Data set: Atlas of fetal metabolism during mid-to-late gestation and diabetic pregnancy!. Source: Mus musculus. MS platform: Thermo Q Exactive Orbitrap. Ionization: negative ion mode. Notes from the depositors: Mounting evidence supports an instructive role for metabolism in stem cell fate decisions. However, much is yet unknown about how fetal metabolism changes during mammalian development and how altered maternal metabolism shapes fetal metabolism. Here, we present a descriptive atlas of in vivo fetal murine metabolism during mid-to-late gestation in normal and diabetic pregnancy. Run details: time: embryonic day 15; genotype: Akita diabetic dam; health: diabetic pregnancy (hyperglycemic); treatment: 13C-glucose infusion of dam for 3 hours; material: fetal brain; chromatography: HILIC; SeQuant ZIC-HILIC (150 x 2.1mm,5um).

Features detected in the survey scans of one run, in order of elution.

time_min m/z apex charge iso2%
9.33 335.9991 1.5e5 - -
9.33 79.9552 1.5e5 - -
9.33 314.0793 1.3e5 - -
9.33 522.0376 1.3e5 - -
9.33 135.0458 1.2e5 - -
9.33 206.0112 1.0e5 - -
9.33 179.9956 9.3e4 - -
9.33 182.9548 9.2e4 - -
9.33 228.9951 9.0e4 - -
9.33 433.9752 8.3e4 - -
9.33 368.9981 8.1e4 - -
9.33 207.0463 7.2e4 - -
9.33 326.9718 6.9e4 - -
9.33 207.0926 4.8e4 - -
9.33 184.9880 4.0e4 - -
9.39 289.1140 1.9e5 1 -
9.39 195.9190 8.3e4 - -
9.39 587.0266 8.1e4 - -
9.39 80.9635 6.3e4 - -
9.39 313.1697 6.3e4 - -
9.39 264.0146 5.9e4 - -
9.39 685.0039 5.2e4 - -
9.39 426.0621 5.0e4 - -
9.39 124.0206 4.7e4 - -
9.39 486.0296 4.6e4 - -
9.39 206.9779 3.6e4 - -
9.39 284.5271 2.9e4 - -
9.44 490.9659 2.3e5 - -
9.44 307.1496 2.1e5 1 -
9.44 196.0215 1.5e5 - -
9.44 425.0783 1.2e5 - -
9.44 217.9726 9.9e4 - -
9.44 283.5240 9.6e4 2 -
9.44 283.0221 9.1e4 - -
9.44 285.0289 5.6e4 - -
9.44 124.0009 4.6e4 - -
9.44 374.0017 3.4e4 - -
9.44 513.0108 3.2e4 - -
9.44 607.1031 3.2e4 - -
9.44 152.0211 2.9e4 - -
9.44 335.1555 2.7e4 - -
9.44 121.9899 2.6e4 - -
9.44 139.0131 2.2e4 - -
9.49 79.9555 2.2e5 - -
9.49 97.4908 1.7e5 - -
9.49 665.2117 1.1e5 1 -
9.49 149.9849 9.4e4 - -
9.49 404.0397 9.3e4 - -
9.49 403.9259 8.0e4 - -
9.49 106.9791 7.8e4 - -
9.49 491.0437 7.5e4 - -
9.49 176.0184 4.9e4 - -
9.49 546.4995 4.5e4 - -
9.49 353.9344 4.5e4 - -
9.49 125.0051 4.1e4 - -
9.49 101.0035 3.8e4 - -
9.49 313.8658 3.1e4 - -
9.49 295.9634 2.2e4 - -
9.49 170.0806 1.7e4 - -
9.49 129.0369 1.6e4 - -
9.55 195.9615 1.8e5 - -
9.55 195.9830 1.4e5 - -
9.55 196.9896 1.1e5 - -
9.55 371.9445 9.6e4 - -
9.55 536.0661 7.4e4 - -
9.55 702.9844 7.3e4 - -
9.55 123.9910 6.0e4 - -
9.55 438.0088 5.2e4 - -
9.55 196.0275 4.4e4 - -
9.55 151.9805 4.1e4 - -
9.55 723.9081 3.9e4 - -
9.55 124.0104 3.8e4 - -
9.55 195.9756 2.8e4 - -
9.55 121.0390 2.7e4 - -
9.55 153.0002 2.4e4 - -
9.55 159.0647 2.4e4 - -
9.55 645.9192 2.2e4 - -
9.55 386.0020 1.9e4 - -
9.55 160.0234 1.9e4 - -
9.60 252.4893 2.4e5 - -
9.60 372.0336 2.3e5 1 17
9.60 603.9624 1.9e5 1 -
9.60 625.9311 1.4e5 1 23
9.60 545.9653 1.0e5 1 -
9.60 284.9769 1.0e5 2 -
9.60 276.9795 9.9e4 2 -
9.60 570.9604 9.5e4 1 -
9.60 565.9579 7.5e4 2 -
9.60 134.9862 6.0e4 - -
9.60 448.0383 4.2e4 - -
9.60 388.0174 4.1e4 - -
9.60 323.0272 3.3e4 - -
9.60 449.0309 3.0e4 - -
9.60 126.4973 2.7e4 - -
9.60 404.0917 2.6e4 - -
9.60 240.0169 2.4e4 - -
9.60 565.9137 2.0e4 - -
9.60 206.9326 1.9e4 - -
9.60 232.9781 1.8e4 - -
9.60 717.0723 1.7e4 - -
9.65 175.0343 1.8e5 - -
9.65 134.0454 1.6e5 - -
9.65 318.9989 1.5e5 - -
9.65 543.9318 1.2e5 - -
9.65 182.9366 1.2e5 - -
9.65 766.0148 9.0e4 1 -
9.65 506.0158 6.4e4 - -
9.65 176.0378 6.0e4 - -
9.65 158.9234 5.8e4 - -
9.65 459.0299 5.5e4 - -
9.65 528.4560 5.4e4 - -
9.65 514.0951 5.3e4 - -
9.65 462.0403 5.1e4 - -
9.65 576.9464 4.5e4 2 -
9.65 748.0519 4.5e4 - -
9.65 346.0542 4.5e4 - -
9.65 500.9697 4.4e4 - -
9.65 506.1174 4.4e4 - -
9.65 392.9013 4.3e4 - -
9.65 158.9949 3.9e4 - -
9.65 308.9767 3.4e4 - -
9.65 583.9628 3.4e4 - -
9.65 406.0285 3.2e4 - -
9.65 177.0411 3.0e4 - -
9.65 641.9096 2.9e4 - -
9.65 258.9767 2.8e4 - -
9.65 559.9049 2.6e4 - -
9.65 735.9781 2.1e4 - -
9.70 356.9977 2.2e5 1 13
9.70 282.0275 1.8e5 - -
9.70 467.0418 1.4e5 1 -
9.70 254.9899 7.3e4 - -
9.70 135.0228 6.3e4 - -
9.70 369.9552 5.6e4 - -
9.70 135.0239 5.2e4 - -
9.70 519.0492 4.7e4 - -
9.70 134.9595 4.7e4 - -
9.70 787.9877 4.7e4 - -
9.70 310.9869 4.6e4 - -
9.70 524.9587 4.4e4 - -
9.70 271.9987 4.3e4 - -
9.70 647.9127 3.9e4 - -
9.70 360.0076 3.6e4 - -
9.70 295.0227 3.5e4 - -
9.70 535.9460 3.2e4 - -
9.70 252.9911 3.1e4 - -
9.70 211.0142 3.1e4 - -
9.70 363.0183 3.0e4 - -
9.70 447.9322 2.5e4 - -
9.70 383.9869 2.4e4 - -
9.70 770.0245 2.3e4 - -
9.70 239.0023 2.2e4 - -
9.70 390.9527 2.0e4 - -
9.70 561.9427 1.8e4 - -
9.70 126.0292 1.6e4 - -
9.75 742.0649 9.9e4 1 -
9.75 313.0333 9.7e4 - -
9.75 381.9831 9.6e4 - -
9.75 549.9349 8.1e4 1 -
9.75 317.0975 6.0e4 - -
9.75 373.0982 5.4e4 - -
9.75 339.0345 4.9e4 - -
9.75 178.9016 4.8e4 - -
9.75 160.9604 3.4e4 - -
9.75 378.9793 3.2e4 - -
9.75 281.0030 2.7e4 - -
9.75 309.5049 2.7e4 - -
9.75 260.1239 2.3e4 - -
9.75 230.9954 2.0e4 - -
9.75 182.0572 1.5e4 - -
9.81 393.0057 1.2e5 1 -
9.81 407.0511 9.6e4 - -
9.81 182.9325 4.9e4 - -
9.81 349.0523 4.3e4 - -
9.81 288.1299 2.0e4 - -
9.81 302.1457 1.9e4 - -
9.81 171.0759 1.8e4 - -
9.81 341.1071 1.7e4 - -
9.81 96.9647 1.7e4 - -
9.86 563.1102 2.5e5 1 19
9.86 274.1396 7.0e4 - -
9.86 194.9043 5.8e4 - -
9.86 388.9637 4.8e4 - -
9.86 254.0328 4.3e4 - -
9.86 566.1207 4.0e4 - -
9.86 262.9616 3.5e4 - -
9.86 272.0435 3.1e4 - -
9.86 136.9604 2.6e4 - -
9.86 243.0619 2.3e4 - -
9.86 203.0213 2.0e4 - -
9.86 149.0075 1.9e4 - -
9.86 282.9611 1.5e4 - -
9.86 145.0125 1.5e4 - -
9.91 461.0249 1.8e5 - -
9.91 492.0837 1.5e5 - -
9.91 423.0398 1.2e5 - -
9.91 443.0143 9.9e4 - -
9.91 620.1224 8.3e4 - -
9.91 347.0456 8.0e4 - -
9.91 303.0273 7.7e4 - -
9.91 618.1063 7.1e4 - -
9.91 118.9969 6.9e4 - -
9.91 545.1471 6.7e4 - -
9.91 810.0758 5.5e4 - -
9.91 415.5186 5.5e4 - -
9.91 475.0847 5.2e4 - -
9.91 832.0509 4.9e4 - -
9.91 200.0547 4.5e4 - -
9.91 129.0414 4.1e4 - -
9.91 121.5178 3.8e4 - -
9.91 130.5328 3.7e4 - -
9.91 479.0349 3.6e4 - -
9.91 263.0406 3.2e4 - -
9.91 653.1527 2.4e4 - -
9.91 155.0441 2.2e4 - -
9.91 156.0650 1.9e4 - -
9.97 187.9940 1.2e5 - -
9.97 495.1081 8.9e4 - -
9.97 403.0068 7.8e4 - -
9.97 513.1188 5.7e4 - -
9.97 444.0999 4.1e4 - -
9.97 341.0286 3.3e4 - -
9.97 75.7706 3.2e4 - -
9.97 244.0448 3.1e4 - -
9.97 288.0821 3.0e4 - -
9.97 158.9423 2.9e4 - -
9.97 198.0159 2.0e4 - -
9.97 331.0701 1.8e4 - -
9.97 136.9478 1.5e4 - -
9.97 129.9986 1.4e4 - -
10.02 516.0843 2.0e5 - -
10.02 168.9795 9.7e4 - -
10.02 338.0645 5.3e4 - -
10.02 302.9431 5.3e4 - -
10.02 505.0745 3.1e4 - -
10.02 140.0700 2.5e4 - -
10.02 226.9403 1.7e4 - -
10.07 298.0224 2.1e5 1 -
10.07 569.5488 1.0e5 2 -
10.07 200.9847 3.9e4 - -
10.07 915.2315 3.8e4 - -
10.07 184.9514 3.0e4 - -
10.07 259.0119 2.6e4 - -
10.07 203.9724 2.5e4 - -
10.07 70.3476 2.5e4 - -
10.07 184.8924 2.4e4 - -
10.07 168.0050 2.3e4 - -
10.07 157.0601 2.1e4 - -
10.07 226.0377 2.0e4 - -
10.07 249.1483 1.9e4 - -
10.07 358.0433 1.9e4 - -
10.07 99.0067 1.5e4 - -
10.07 123.9004 1.2e4 - -
10.13 271.0559 1.2e5 - -
10.13 611.3124 9.6e4 - -
10.13 610.7415 7.9e4 3 -
10.13 655.1069 6.3e4 - -
10.13 334.0248 5.5e4 - -
10.13 182.9468 4.3e4 - -
10.13 182.9796 3.6e4 - -
10.13 184.0597 2.5e4 - -
10.13 853.2076 2.4e4 - -
10.13 89.0411 2.2e4 - -
10.13 205.1584 1.8e4 - -
10.13 145.0602 1.4e4 - -
10.13 113.0339 1.2e4 - -
10.18 917.2165 1.8e5 2 -
10.18 333.0269 9.6e4 2 -
10.18 649.0943 8.3e4 1 27
10.18 928.2073 7.6e4 2 -
10.18 318.0925 7.3e4 - -
10.18 393.0775 7.1e4 - -
10.18 152.7867 5.8e4 - -
10.18 822.2293 5.8e4 1 -
10.18 639.1012 5.7e4 - -
10.18 380.0132 5.5e4 - -
10.18 966.2036 5.3e4 2 -
10.18 640.1011 4.2e4 - -
10.18 977.1944 4.1e4 2 -
10.18 203.0419 4.0e4 - -
10.18 630.1159 3.5e4 2 -
10.18 622.1248 3.5e4 - -
10.18 205.0336 3.4e4 - -
10.18 623.1237 2.9e4 - -
10.18 939.1983 2.9e4 - -
10.18 304.0598 2.9e4 - -
10.18 272.0876 2.8e4 - -
10.18 88.9764 2.7e4 - -
10.18 361.0163 2.5e4 - -
10.18 88.9950 2.3e4 - -
10.18 105.9342 2.2e4 - -
10.18 158.0805 1.7e4 - -
10.23 588.0719 1.7e5 1 -
10.23 175.9970 1.3e5 - -
10.23 356.3856 1.2e5 3 -
10.23 744.0802 9.4e4 1 -
10.23 182.9543 8.8e4 - -
10.23 371.5365 8.0e4 - -
10.23 132.9933 5.3e4 - -
10.23 254.9804 5.1e4 - -
10.23 267.0374 4.6e4 - -
10.23 293.5327 4.2e4 - -
10.23 275.0871 3.9e4 - -
10.23 267.2884 2.7e4 - -
10.23 116.9812 2.6e4 - -
10.23 320.0607 2.2e4 - -
10.23 841.1566 2.1e4 - -
10.23 609.1255 1.5e4 - -
10.23 72.9681 1.3e4 - -
10.29 288.9484 2.2e5 - -
10.29 610.1101 2.1e5 - -
10.29 731.0980 1.2e5 1 -
10.29 209.9744 8.8e4 - -
10.29 270.9378 8.4e4 - -
10.29 714.2410 7.6e4 1 -
10.29 304.5516 6.5e4 - -
10.29 554.1201 5.4e4 1 -
10.29 200.9639 5.3e4 - -
10.29 88.9640 3.6e4 - -
10.29 184.9336 3.2e4 - -
10.29 248.0222 2.9e4 - -
10.29 281.0139 2.8e4 - -
10.29 351.0552 2.5e4 - -
10.29 289.9479 2.4e4 - -
10.29 340.9287 2.3e4 - -
10.29 671.1156 2.2e4 - -
10.29 269.9415 2.2e4 - -
10.29 465.9795 2.0e4 - -
10.29 223.0082 2.0e4 - -
10.29 656.1078 1.7e4 - -
10.29 290.9454 1.5e4 - -
10.29 166.0164 1.2e4 - -
10.34 262.9521 1.1e5 - -
10.34 710.1179 8.8e4 - -
10.34 313.0026 8.4e4 - -
10.34 186.9634 8.0e4 - -
10.34 201.1342 7.8e4 - -
10.34 300.0380 7.7e4 - -
10.34 287.9520 6.2e4 - -
10.34 711.1125 4.9e4 - -
10.34 110.9683 4.9e4 - -
10.34 366.9250 4.8e4 - -
10.34 304.0773 4.7e4 - -
10.34 348.9146 2.8e4 - -
10.34 753.0759 2.7e4 - -
10.34 747.0666 1.7e4 - -
10.34 274.9798 1.7e4 - -
10.39 247.0559 1.9e5 1 -
10.39 138.9690 1.8e5 - -
10.39 246.0606 1.5e5 - -
10.39 169.9836 9.5e4 - -
10.39 244.9512 6.7e4 - -
10.39 183.0293 6.4e4 - -
10.39 364.0266 4.8e4 - -
10.39 208.9361 4.2e4 - -
10.39 229.0453 3.5e4 - -
10.39 228.9197 3.2e4 - -
10.39 256.9692 3.0e4 - -
10.39 390.9795 2.9e4 - -
10.39 336.0486 2.7e4 - -
10.39 228.0498 2.6e4 - -
10.39 89.0084 2.2e4 - -
10.39 829.0676 2.1e4 - -
10.39 312.0064 1.9e4 - -
10.39 661.1240 1.3e4 - -
10.45 194.9352 2.5e5 - -
10.45 118.9404 2.4e5 - -
10.45 252.9135 1.9e5 - -
10.45 344.0276 1.3e5 - -
10.45 395.0858 9.6e4 - -
10.45 348.9009 8.9e4 - -
10.45 308.0465 8.3e4 - -
10.45 282.9517 7.7e4 - -
10.45 401.0484 7.4e4 - -
10.45 216.9170 7.2e4 - -
10.45 272.9131 4.4e4 - -
10.45 254.9026 4.2e4 - -
10.45 97.9578 3.6e4 - -
10.45 152.9159 3.4e4 - -
10.45 136.9383 2.9e4 - -
10.45 134.9143 2.5e4 - -
10.45 136.9509 2.2e4 - -
10.45 254.9113 2.2e4 - -
10.45 296.9203 1.8e4 - -
10.51 196.9217 2.5e5 - -
10.51 275.0162 7.4e4 1 -
10.51 254.9899 7.2e4 - -
10.51 158.9328 7.0e4 - -
10.51 336.0144 5.9e4 - -
10.51 273.0005 4.0e4 - -
10.51 96.9616 3.0e4 - -
10.51 238.8995 2.6e4 - -
10.51 182.9435 2.5e4 - -
10.51 339.0248 2.3e4 - -
10.51 139.0053 1.3e4 - -
10.56 288.9858 1.6e5 1 18
10.56 182.8988 4.6e4 - -
10.56 344.9753 3.9e4 - -
10.56 586.0574 2.6e4 - -
10.56 624.8856 2.3e4 - -
